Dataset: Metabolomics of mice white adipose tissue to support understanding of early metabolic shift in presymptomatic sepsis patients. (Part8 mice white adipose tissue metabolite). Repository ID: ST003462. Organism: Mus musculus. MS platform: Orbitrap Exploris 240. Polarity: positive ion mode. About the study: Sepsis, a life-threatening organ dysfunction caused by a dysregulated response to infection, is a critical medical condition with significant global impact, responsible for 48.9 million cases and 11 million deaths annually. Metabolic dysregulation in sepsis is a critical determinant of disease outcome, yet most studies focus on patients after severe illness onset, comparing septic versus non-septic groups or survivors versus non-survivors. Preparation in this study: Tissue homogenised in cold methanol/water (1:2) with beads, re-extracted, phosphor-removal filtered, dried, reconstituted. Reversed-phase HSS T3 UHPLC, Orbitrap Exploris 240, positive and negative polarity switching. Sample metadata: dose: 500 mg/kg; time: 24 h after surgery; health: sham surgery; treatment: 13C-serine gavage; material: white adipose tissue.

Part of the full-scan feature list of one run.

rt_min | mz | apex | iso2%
6.07 | 442.266 | 8.3e5 | -
6.07 | 442.757 | 6.7e5 | -
6.07 | 275.100 | 6.6e5 | -
6.07 | 356.211 | 6.4e5 | -
6.07 | 469.277 | 5.5e5 | -
6.07 | 350.174 | 5.4e5 | -
6.07 | 617.554 | 5.3e5 | -
6.07 | 260.160 | 5.2e5 | -
6.07 | 135.102 | 4.6e5 | -
6.07 | 617.805 | 4.1e5 | -
6.07 | 657.340 | 3.6e5 | -
6.07 | 116.071 | 3.5e5 | -
6.07 | 733.308 | 3.0e5 | -
6.07 | 580.825 | 2.8e5 | -
6.07 | 464.248 | 2.7e5 | -
6.07 | 251.137 | 2.1e5 | -
6.08 | 302.111 | 1.2e6 | -
6.08 | 404.920 | 1.0e6 | -
6.08 | 460.277 | 6.4e5 | -
6.08 | 263.103 | 6.0e5 | -
6.08 | 679.022 | 4.3e5 | -
6.08 | 439.267 | 4.0e5 | -
6.08 | 535.801 | 3.5e5 | -
6.08 | 117.091 | 3.1e5 | -
6.08 | 513.310 | 2.9e5 | -
6.08 | 537.264 | 1.7e5 | -
6.08 | 336.159 | 1.6e5 | -
6.09 | 300.199 | 1.5e6 | -
6.09 | 563.666 | 1.2e6 | -
6.09 | 532.282 | 9.5e5 | -
6.09 | 407.265 | 8.5e5 | -
6.09 | 386.719 | 6.2e5 | -
6.09 | 320.164 | 5.7e5 | -
6.09 | 423.001 | 3.9e5 | -
6.09 | 517.262 | 3.7e5 | -
6.09 | 500.259 | 3.6e5 | -
6.09 | 382.197 | 3.5e5 | -
6.09 | 445.241 | 2.1e5 | -
6.10 | 494.273 | 1.5e6 | -
6.10 | 599.391 | 1.5e6 | -
